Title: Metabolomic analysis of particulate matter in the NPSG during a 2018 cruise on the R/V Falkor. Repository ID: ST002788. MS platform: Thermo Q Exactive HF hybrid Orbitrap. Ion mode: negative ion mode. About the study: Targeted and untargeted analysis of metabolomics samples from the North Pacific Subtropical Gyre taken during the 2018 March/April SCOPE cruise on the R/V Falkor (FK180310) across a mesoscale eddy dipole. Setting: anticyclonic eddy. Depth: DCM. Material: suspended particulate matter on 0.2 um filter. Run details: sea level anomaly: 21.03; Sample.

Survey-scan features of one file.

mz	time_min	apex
272.757	8.30	1.0e5
214.937	8.30	8.0e4
246.057	8.32	1.6e5
311.912	8.32	1.5e5
66.009	8.32	1.2e5
314.906	8.33	1.9e5
194.803	8.33	1.8e5
188.879	8.35	2.1e5
222.815	8.35	1.1e5
234.931	8.35	9.0e4
158.908	8.35	8.6e4
312.909	8.36	5.3e5
330.919	8.36	4.0e5
226.809	8.36	1.7e5
159.905	8.36	1.5e5
214.859	8.36	1.2e5
172.910	8.36	8.1e4
329.923	8.38	1.1e5
188.819	8.38	1.0e5
72.942	8.39	5.7e5
112.998	8.39	2.0e5
155.910	8.41	6.9e5
332.916	8.41	1.9e5
212.862	8.41	9.1e4
197.958	8.42	1.1e5
60.947	8.42	8.9e4
149.046	8.42	8.1e4
190.876	8.44	1.0e5
170.913	8.46	2.0e5
190.816	8.47	1.4e5
258.921	8.49	2.6e5
168.916	8.52	2.1e5
198.954	8.53	4.3e5
60.870	8.53	1.3e5
254.939	8.53	8.3e4
63.991	8.53	8.1e4
252.942	8.55	1.9e5
307.140	8.55	8.5e4
130.040	8.58	2.5e5
131.035	8.58	2.2e5
133.051	8.59	1.6e5
219.045	8.61	1.1e5
128.899	8.65	6.6e5
136.862	8.65	5.3e5
164.839	8.65	4.7e5
166.833	8.65	2.8e5
346.872	8.65	1.8e5
348.870	8.65	1.5e5
138.859	8.65	1.1e5
115.920	8.65	9.0e4
60.967	8.67	1.3e5
96.921	8.68	1.7e5
105.959	8.70	9.2e4
217.048	8.71	3.0e5
289.070	8.71	1.3e5
60.983	8.73	1.4e5
131.035	8.75	1.3e5
163.062	8.75	1.3e5
133.051	8.75	1.1e5
66.009	8.76	1.4e5
172.028	8.76	8.3e4
114.919	8.78	6.3e5
113.923	8.78	3.2e5
61.001	8.79	1.1e5
94.979	8.81	5.1e5
89.969	8.81	4.6e5
111.926	8.81	4.5e5
98.973	8.84	8.8e4
263.114	9.01	9.4e4
125.945	9.04	4.1e5
123.901	9.13	2.6e5
133.051	9.13	8.0e4
94.994	9.16	8.1e4
199.805	9.19	4.4e5
164.835	9.19	3.5e5
570.993	9.21	1.2e5
125.899	9.21	9.6e4
621.001	9.21	9.3e4
466.984	9.22	1.3e5
542.495	9.22	9.9e4
125.945	9.24	6.2e5
106.922	9.24	4.2e5
91.966	9.24	2.9e5
410.985	9.24	1.4e5
110.916	9.24	1.4e5
123.948	9.25	6.3e5
489.491	9.25	2.5e5
693.336	9.25	2.1e5
543.493	9.25	1.2e5
385.482	9.25	9.4e4
352.989	9.25	8.8e4
659.333	9.25	8.2e4
328.485	9.27	5.8e5
330.482	9.27	5.0e5
108.919	9.27	4.3e5
836.010	9.27	3.3e5
199.970	9.27	2.7e5
460.993	9.27	2.7e5
695.334	9.27	2.4e5
596.496	9.27	2.4e5
